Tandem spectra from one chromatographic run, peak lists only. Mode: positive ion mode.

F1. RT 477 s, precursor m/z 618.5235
# STRONG [>50%]
598.488; 616.562
# MEDIUM [15-50%]
300.290; 125.097; 513.380; 573.443; 183.104; 142.938; 615.251; 615.518; 373.234; 497.388; 275.128; 144.949; 365.124; 195.056; 278.154; 365.235; 498.394; 209.194; 221.071; 308.209; 209.047; 270.285; 281.219; 294.285; 337.106; 347.221

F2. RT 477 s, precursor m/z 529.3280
# STRONG [>50%]
142.935; 449.384; 313.274; 450.422; 495.365; 177.988; 259.156; 273.205; 299.255; 91.054; 239.156; 324.264; 331.208
# MEDIUM [15-50%]
195.124; 362.294; 520.820; 151.112; 359.291; 450.322; 467.348; 191.174; 241.152; 251.172; 451.426; 508.510; 175.143; 187.146; 468.352

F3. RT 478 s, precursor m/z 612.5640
# STRONG [>50%]
595.477
# MEDIUM [15-50%]
596.480; 371.227; 133.086
# WEAK [<15%]
177.111; 357.337; 313.310; 221.139; 597.482; 265.164; 269.281; 353.214; 314.311; 225.257; 309.189; 463.406; 117.091; 358.340; 551.449; 125.132; 552.457; 327.205; 283.178; 178.116; 134.092; 508.445; 222.139; 141.165

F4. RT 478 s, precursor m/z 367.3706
# STRONG [>50%]
365.136
# WEAK [<15%]
145.100; 133.100; 147.117; 159.118; 287.280; 117.070; 115.056; 199.143; 91.055; 213.164; 143.086; 157.105; 105.069; 173.130; 299.269; 247.239; 109.100; 241.190; 161.135; 257.228; 269.230; 273.262; 107.086; 127.958; 103.055; 249.260; 285.250

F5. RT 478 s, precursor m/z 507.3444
# STRONG [>50%]
427.339
# MEDIUM [15-50%]
428.343
# WEAK [<15%]
429.344; 507.338; 407.364; 406.362; 405.348; 505.350; 145.023; 427.159; 189.140; 316.283; 131.001; 493.411; 112.084; 465.155; 123.115; 133.082; 298.293; 366.134; 505.402; 183.099; 195.798; 241.795; 283.261; 287.789; 430.340; 465.332

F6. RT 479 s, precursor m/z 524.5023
# STRONG [>50%]
507.424
# MEDIUM [15-50%]
508.430; 283.174
# WEAK [<15%]
133.085; 313.310; 509.429; 177.111; 314.315; 221.138; 357.337; 269.282; 463.399; 239.150; 269.174; 265.166; 225.251; 358.343; 134.092; 222.141; 284.176; 285.185; 419.374; 443.306; 151.096; 337.194; 385.224; 511.448; 111.120

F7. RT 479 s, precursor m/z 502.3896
# STRONG [>50%]
405.358
# MEDIUM [15-50%]
406.361; 195.124; 422.385
# WEAK [<15%]
407.363; 499.360; 134.086; 481.392; 222.095; 500.556; 95.082; 405.500; 467.374; 430.972; 107.066; 141.113; 427.331; 487.807; 177.115; 473.264; 133.088; 153.089; 196.128; 300.315; 485.383; 111.122; 230.150; 262.116

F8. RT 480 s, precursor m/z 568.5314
# STRONG [>50%]
551.452; 552.455
# MEDIUM [15-50%]
327.202; 133.088
# WEAK [<15%]
269.280; 177.112; 314.313; 328.199; 358.339; 222.141; 313.306; 239.148; 357.339; 551.530; 315.205; 355.172; 428.351; 529.024; 482.365; 180.982; 309.200; 553.452; 125.132; 183.206; 266.165; 283.259; 152.140; 265.159

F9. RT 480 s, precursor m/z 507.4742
# STRONG [>50%]
427.336
# MEDIUM [15-50%]
428.341; 133.087; 283.173
# WEAK [<15%]
313.308; 358.347; 221.134; 159.115; 429.340; 269.277; 225.256; 240.150; 405.353; 467.356; 119.073; 267.132; 153.160; 97.105; 269.213; 99.041; 117.088; 177.117; 214.172; 109.103; 198.131; 239.152; 423.177; 111.032

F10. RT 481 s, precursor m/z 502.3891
# STRONG [>50%]
405.357
# MEDIUM [15-50%]
406.358; 195.123
# WEAK [<15%]
422.382; 212.244; 307.134; 203.059; 467.318; 405.314; 98.058; 367.333; 500.507; 282.257; 299.293; 366.133; 441.186; 500.387; 361.332; 407.366; 424.394; 451.854; 499.506; 423.385; 499.368

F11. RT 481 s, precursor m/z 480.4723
# STRONG [>50%]
463.399
# MEDIUM [15-50%]
239.149; 464.401
# WEAK [<15%]
133.085; 177.111; 313.309; 357.338; 465.403; 221.141; 240.151; 375.352; 419.369; 269.280; 127.149; 225.256; 195.120; 141.162; 134.088; 117.092; 314.311; 466.416; 97.104; 241.155

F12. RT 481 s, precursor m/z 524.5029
# STRONG [>50%]
507.425
# MEDIUM [15-50%]
508.429; 283.176; 133.084
# WEAK [<15%]
177.111; 313.310; 509.433; 357.334; 221.136; 178.115; 463.402; 265.162; 225.254; 314.317; 358.339; 222.142; 507.354; 443.312; 184.220; 266.173; 419.379; 442.980; 116.083; 510.435; 119.091; 480.390; 97.101; 117.092

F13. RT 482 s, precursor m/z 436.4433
# STRONG [>50%]
419.373
# MEDIUM [15-50%]
195.122; 420.376
# WEAK [<15%]
133.087; 177.111; 196.124; 313.306; 151.099; 421.377; 169.195; 111.115; 314.311; 375.333; 117.095; 178.113; 408.106; 109.105; 158.874; 228.253; 247.176; 419.247; 299.272; 376.362; 141.165; 259.236; 357.347; 422.396; 434.297

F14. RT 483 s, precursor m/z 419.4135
# STRONG [>50%]
195.123; 133.086
# MEDIUM [15-50%]
196.126; 177.111; 151.096; 375.354
# WEAK [<15%]
107.071; 313.305; 178.114; 225.262; 127.149; 97.101; 277.736; 338.110; 99.120; 149.022; 197.126; 331.330; 365.768; 113.135; 417.897; 171.135; 357.334; 400.081; 403.325; 140.156; 314.311; 375.240

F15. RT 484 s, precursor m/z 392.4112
# STRONG [>50%]
151.097; 375.347
# MEDIUM [15-50%]
133.086; 376.349
# WEAK [<15%]
152.098; 313.310; 225.256; 314.311; 134.094; 377.353; 269.285; 90.064; 113.134; 155.177; 300.898; 141.166; 107.069; 331.311; 239.159; 376.277; 390.373; 89.062; 97.100; 169.198; 108.079; 159.121; 111.116; 114.923

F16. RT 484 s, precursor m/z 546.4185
# STRONG [>50%]
449.383
# MEDIUM [15-50%]
450.387; 466.408
# WEAK [<15%]
467.408; 177.111; 255.231; 343.317; 239.144; 291.196; 412.359; 199.123; 298.272; 95.088; 96.091; 428.248; 299.289; 490.372; 514.387; 271.158; 419.240; 133.085; 253.142; 471.365; 529.733; 171.023; 236.127; 280.263; 298.138

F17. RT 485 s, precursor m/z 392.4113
# STRONG [>50%]
151.097; 375.343
# MEDIUM [15-50%]
376.354; 152.097; 133.085
# WEAK [<15%]
165.125; 149.023; 155.185; 139.145; 313.311; 146.105; 181.057; 105.074; 117.068; 163.067; 348.325; 181.193; 319.111; 107.066; 127.147; 207.223; 89.059; 130.074; 145.103; 165.076; 212.108; 155.056; 301.301

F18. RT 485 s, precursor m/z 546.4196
# STRONG [>50%]
449.382; 466.408
# MEDIUM [15-50%]
450.384; 239.149
# WEAK [<15%]
467.413; 543.387; 299.295; 411.371; 471.380; 255.224; 298.272; 544.403; 301.288; 451.391; 222.142; 337.117; 343.326; 246.199; 341.343; 524.260; 105.031; 135.115; 133.091; 134.082; 193.087; 302.269; 377.323; 237.225

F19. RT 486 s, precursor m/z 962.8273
# STRONG [>50%]
173.152
# MEDIUM [15-50%]
115.111; 231.193; 289.237; 117.092; 945.706; 347.265; 946.708; 349.261; 426.370; 396.169; 471.363
# WEAK [<15%]
521.414; 947.694; 261.109; 573.335; 89.093; 175.136; 267.191; 177.151; 291.201; 346.150; 418.198; 511.338; 651.226; 263.189; 307.243; 356.665

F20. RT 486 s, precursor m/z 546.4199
# STRONG [>50%]
449.382; 466.411
# MEDIUM [15-50%]
450.385; 239.153; 467.407
# WEAK [<15%]
177.108; 543.382; 405.350; 255.282; 471.363; 337.099; 544.462; 450.439; 544.351; 544.399; 383.333; 135.101; 133.083; 255.233; 109.061; 211.154; 298.265; 343.330; 544.297; 227.167; 228.911; 299.296; 366.285

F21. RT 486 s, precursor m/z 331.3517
# STRONG [>50%]
149.060
# MEDIUM [15-50%]
105.033
# WEAK [<15%]
150.061; 107.069; 106.038; 143.080; 255.059; 125.128; 291.902; 311.186; 329.173; 134.893; 249.143

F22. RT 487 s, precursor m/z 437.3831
# STRONG [>50%]
435.282; 121.104; 213.124; 213.181; 135.083; 171.119; 239.156; 407.243; 145.121; 251.184; 411.399; 181.107; 135.117; 187.146; 159.118; 183.123; 107.089; 228.145; 353.245
# MEDIUM [15-50%]
119.078; 146.107; 173.128; 430.234; 435.324; 211.108; 274.122; 279.176; 106.071

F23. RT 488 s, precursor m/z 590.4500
# STRONG [>50%]
510.433; 493.409
# MEDIUM [15-50%]
511.441; 515.388; 494.411
# WEAK [<15%]
495.428; 205.141; 276.104; 511.797; 177.107; 195.117; 141.108; 207.205; 283.174; 394.271; 587.403; 133.089; 227.122; 285.241; 299.295; 313.277; 137.098; 197.139; 300.312; 443.252; 284.178; 354.164; 494.020

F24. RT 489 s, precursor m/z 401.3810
# STRONG [>50%]
291.268; 399.306
# MEDIUM [15-50%]
365.311; 383.330; 145.100; 174.102; 157.103; 118.854; 169.099; 103.046; 143.083; 158.105; 194.196; 107.083; 128.059; 196.124; 203.144; 207.142; 247.232; 95.084; 121.067; 175.153; 209.127; 243.176; 270.955; 271.210; 296.246; 384.325

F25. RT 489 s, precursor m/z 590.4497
# STRONG [>50%]
510.434; 493.412
# MEDIUM [15-50%]
494.414; 511.440; 512.438
# WEAK [<15%]
515.396; 495.424; 587.409; 283.174; 365.169; 586.789; 262.084; 177.113; 544.883; 133.088; 341.310; 353.323; 588.361; 221.136; 310.969; 337.103; 162.912; 404.056; 293.221; 227.125; 262.222; 265.037; 283.262

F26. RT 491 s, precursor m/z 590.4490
# STRONG [>50%]
510.435
# MEDIUM [15-50%]
493.406; 494.411; 511.435; 515.402
# WEAK [<15%]
395.370; 299.291; 512.439; 237.146; 299.251; 110.106; 281.176; 493.344; 541.823; 121.100; 173.031; 412.351; 255.221; 302.815; 344.026; 386.290; 495.407; 550.396; 117.088; 235.178; 255.266; 314.263; 323.233

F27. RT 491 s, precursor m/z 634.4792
# STRONG [>50%]
554.460
# MEDIUM [15-50%]
555.464; 559.418; 537.437; 538.442
# WEAK [<15%]
133.087; 447.343; 631.411; 539.451; 236.100; 257.233; 141.130; 235.144; 283.258; 594.284; 631.521; 297.116; 327.199; 483.427; 556.471; 299.299; 124.997; 199.123; 289.177; 358.195; 407.352; 481.461; 556.585

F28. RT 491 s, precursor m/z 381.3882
# STRONG [>50%]
145.104; 105.069; 129.069
# MEDIUM [15-50%]
159.119; 133.099; 157.102; 227.170; 379.339; 255.210; 259.246; 326.315; 91.061; 241.196; 125.132; 137.138; 160.120; 242.197; 273.257; 97.105; 127.149; 128.056; 151.141; 170.103; 177.162; 199.145; 261.254; 119.085; 123.113

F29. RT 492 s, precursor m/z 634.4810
# STRONG [>50%]
554.464
# MEDIUM [15-50%]
559.415; 555.463; 537.437
# WEAK [<15%]
141.114; 538.442; 612.383; 112.086; 458.360; 585.359; 263.163; 327.193; 428.355; 594.923; 164.982; 628.937; 151.988; 208.906; 379.102; 560.023; 590.378; 599.359; 135.087; 373.221; 409.356; 431.348; 557.457; 585.860

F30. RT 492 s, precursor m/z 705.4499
# STRONG [>50%]
365.138; 585.435
# MEDIUM [15-50%]
366.138; 586.435; 239.080; 703.493
# WEAK [<15%]
587.442; 625.428; 605.461; 142.948; 367.137; 541.402; 698.770; 168.112; 495.155; 358.801; 407.090; 604.439; 195.103; 239.174; 245.027; 617.348; 648.732; 702.647; 133.112; 602.437; 603.465; 627.517

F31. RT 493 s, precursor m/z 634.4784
# STRONG [>50%]
554.464
# MEDIUM [15-50%]
555.465; 537.434; 559.415; 538.443
# WEAK [<15%]
141.117; 632.452; 557.474; 327.202; 348.106; 556.465; 144.086; 502.809; 516.251; 95.088; 112.118; 189.052; 266.165; 307.155; 366.087; 161.118; 423.306; 450.418; 467.348; 175.114; 177.116; 299.301; 331.276

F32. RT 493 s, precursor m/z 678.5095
# STRONG [>50%]
598.489; 365.136
# MEDIUM [15-50%]
599.490; 337.106; 603.444; 366.139; 581.462
# WEAK [<15%]
582.471; 600.499; 338.106; 583.464; 371.224; 283.263; 164.984; 275.985; 675.470; 223.106; 506.378; 174.050; 265.137; 362.009; 390.223; 402.263; 584.510; 133.105; 139.110; 598.355; 614.387

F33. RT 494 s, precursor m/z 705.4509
# STRONG [>50%]
585.433; 365.133
# MEDIUM [15-50%]
586.437
# WEAK [<15%]
239.088; 617.335; 605.448; 405.298; 625.428; 265.102; 587.438; 626.518; 626.511; 283.110; 195.059; 366.141; 604.445; 625.490; 353.168; 581.400; 221.076; 287.149; 702.533; 587.503; 602.414; 142.938; 309.129; 362.278; 409.312

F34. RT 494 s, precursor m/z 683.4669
# STRONG [>50%]
603.443
# MEDIUM [15-50%]
604.447
# WEAK [<15%]
559.422; 583.456; 605.447; 600.495; 599.499; 366.137; 598.486; 337.107; 560.429; 338.112; 365.251; 365.133; 228.133; 149.090; 455.364; 680.537; 189.120; 213.164; 292.249; 303.106; 524.406; 601.152; 227.134; 375.225; 606.454; 662.601

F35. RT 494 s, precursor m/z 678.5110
# STRONG [>50%]
598.489
# MEDIUM [15-50%]
599.492; 365.134; 603.442; 581.462; 337.102
# WEAK [<15%]
366.141; 582.466; 600.491; 338.108; 675.493; 367.147; 133.083; 343.282; 583.489; 225.151; 435.155; 133.105; 343.327; 367.253; 169.031; 213.167; 365.210; 409.308; 603.758; 309.194; 99.046; 221.145

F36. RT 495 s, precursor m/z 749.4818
# STRONG [>50%]
630.465; 629.461; 648.471
# MEDIUM [15-50%]
649.470; 233.173; 231.197; 647.482; 173.153; 117.091; 747.497; 327.760; 347.268; 631.464; 650.463; 249.203
# WEAK [<15%]
309.129; 746.650; 241.211; 365.140; 289.235; 604.437; 669.511; 747.555; 291.217; 353.152; 541.402; 627.521; 267.158

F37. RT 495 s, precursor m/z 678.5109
# STRONG [>50%]
598.488; 365.136
# MEDIUM [15-50%]
599.493; 337.105; 603.440; 366.139; 581.459
# WEAK [<15%]
582.466; 338.111; 600.492; 676.472; 186.116; 601.532; 211.154; 133.085; 309.155; 581.536; 675.497; 384.142; 422.241; 359.260; 421.281; 593.416; 599.700; 163.153; 177.114; 197.153; 231.140

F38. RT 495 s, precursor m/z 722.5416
# STRONG [>50%]
642.515
# MEDIUM [15-50%]
643.517; 647.471
# WEAK [<15%]
626.505; 625.483; 337.104; 644.513; 466.729; 283.266; 97.099; 502.889; 272.154; 424.311; 470.236; 338.111; 513.480; 719.365; 275.157; 483.378; 643.338; 706.570; 719.600; 177.008; 187.113; 661.342; 720.621; 146.109; 163.110

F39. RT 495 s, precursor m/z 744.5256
# STRONG [>50%]
647.469
# MEDIUM [15-50%]
648.471
# WEAK [<15%]
629.459; 649.479; 663.454; 643.516; 173.152; 214.155; 541.389; 665.438; 449.308; 730.441; 337.106; 125.108; 642.503; 649.384; 661.355; 744.534; 243.118; 347.290; 460.436; 742.506; 133.098; 215.154; 239.078; 365.137; 399.285; 483.359

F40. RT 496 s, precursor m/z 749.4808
# STRONG [>50%]
629.458
# MEDIUM [15-50%]
630.465; 648.476; 239.087; 115.114; 173.153; 269.720; 744.059; 631.473; 541.402
# WEAK [<15%]
298.738; 270.227; 449.332; 272.197; 195.056; 649.487; 117.090; 647.468; 243.173; 243.120; 309.274; 175.132; 309.129; 281.093; 395.801; 231.230; 232.199; 262.006

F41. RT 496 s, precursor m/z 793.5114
# STRONG [>50%]
673.488
# MEDIUM [15-50%]
692.502; 693.505; 691.500; 674.495; 694.516
# WEAK [<15%]
142.936; 790.632; 365.142; 675.493; 706.391; 367.222; 391.465; 316.947; 346.120; 519.314; 610.391; 790.481; 283.113; 405.287; 321.249; 585.422; 173.072; 193.042; 226.951; 425.327; 477.390; 245.133

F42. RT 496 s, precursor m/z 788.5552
# STRONG [>50%]
691.495; 692.496
# WEAK [<15%]
693.504; 688.540; 785.587; 673.488; 309.199; 629.457; 687.540; 397.190; 146.088; 325.199; 786.625; 309.139; 446.245; 559.412; 160.110; 616.448; 673.583; 200.151; 263.925; 112.086; 187.021; 234.008; 337.109; 366.138; 587.406; 698.524

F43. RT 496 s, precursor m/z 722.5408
# STRONG [>50%]
642.513
# MEDIUM [15-50%]
643.521; 647.477
# WEAK [<15%]
281.176; 625.490; 722.549; 497.974; 644.515; 211.243; 266.142; 402.299; 451.220; 141.112; 391.343; 492.112; 134.109; 123.050; 167.142; 198.969; 311.298; 509.258; 175.145; 228.190; 241.022; 284.265; 292.980; 365.134; 408.315

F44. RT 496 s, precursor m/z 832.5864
# STRONG [>50%]
735.523
# MEDIUM [15-50%]
736.523; 717.511; 737.528
# WEAK [<15%]
731.553; 749.392; 629.449; 133.105; 239.084; 830.636; 265.141; 732.568; 730.560; 524.346; 585.408; 751.416; 243.172; 735.437; 173.135; 753.497; 151.974; 309.134; 315.173; 718.511; 735.820; 160.054; 269.725; 283.111

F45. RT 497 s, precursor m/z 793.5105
# STRONG [>50%]
673.490; 692.506
# MEDIUM [15-50%]
674.493; 691.496; 791.558; 693.501; 331.167; 365.138; 694.502; 791.524; 337.108
# WEAK [<15%]
309.271; 713.545; 481.889; 629.475; 714.551; 188.924; 449.330; 479.365; 630.453; 443.387; 153.096; 483.383; 249.219; 327.142; 420.229; 693.896; 727.211

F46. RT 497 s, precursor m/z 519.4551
# STRONG [>50%]
510.890; 511.388; 513.864; 513.370
# MEDIUM [15-50%]
173.155; 269.715; 512.396; 214.155; 327.757; 233.175; 365.137; 511.893; 505.327; 307.752; 311.290; 357.277; 134.118; 272.705; 309.225; 347.274
# WEAK [<15%]
174.158; 175.111; 175.135; 215.171; 272.200; 289.245; 477.334; 517.806

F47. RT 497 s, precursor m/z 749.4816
# STRONG [>50%]
629.461
# MEDIUM [15-50%]
648.480; 630.459; 173.151; 298.736; 631.460; 115.110; 309.278
# WEAK [<15%]
243.114; 745.526; 649.475; 214.153; 586.437; 632.468; 239.084; 231.194; 309.134; 433.092; 299.240; 647.467; 743.063; 261.206; 269.736; 746.642; 735.599; 145.102; 174.149; 229.080

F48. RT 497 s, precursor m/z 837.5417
# STRONG [>50%]
717.515; 736.525
# MEDIUM [15-50%]
718.512; 737.550; 738.525; 733.516; 328.928; 732.216; 750.404; 107.005; 751.414; 365.164; 283.260; 393.352; 458.280; 719.531; 735.538; 804.637; 153.106; 175.135; 266.103; 319.231; 348.218; 472.862; 752.483; 822.576; 141.120; 287.152

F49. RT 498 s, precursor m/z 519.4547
# STRONG [>50%]
510.892; 511.388; 173.153; 513.371
# MEDIUM [15-50%]
269.719; 301.224; 513.875; 115.112; 243.174; 117.090; 214.146; 514.378; 231.198; 175.133; 511.891; 512.419; 405.325; 441.359; 272.193; 327.755; 289.246; 512.900
# WEAK [<15%]
447.090; 298.741; 210.199; 517.338; 290.235; 157.122

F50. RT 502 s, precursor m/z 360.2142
# STRONG [>50%]
163.075
# MEDIUM [15-50%]
105.033
# WEAK [<15%]
164.080; 106.037; 160.949; 92.064; 328.236; 231.061; 105.068; 175.150; 163.021; 165.083; 193.028; 107.036

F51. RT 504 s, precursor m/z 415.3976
# STRONG [>50%]
105.070; 362.391; 409.376; 413.291; 409.119; 399.332; 210.149; 413.354; 121.069; 222.225; 312.032; 223.094; 251.130
# MEDIUM [15-50%]
225.247; 275.285; 124.120; 137.135; 213.184; 250.186; 339.333; 343.038; 398.350; 159.116; 413.221

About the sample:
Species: Homo sapiens
MS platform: maXis
Material: skin swab
Title: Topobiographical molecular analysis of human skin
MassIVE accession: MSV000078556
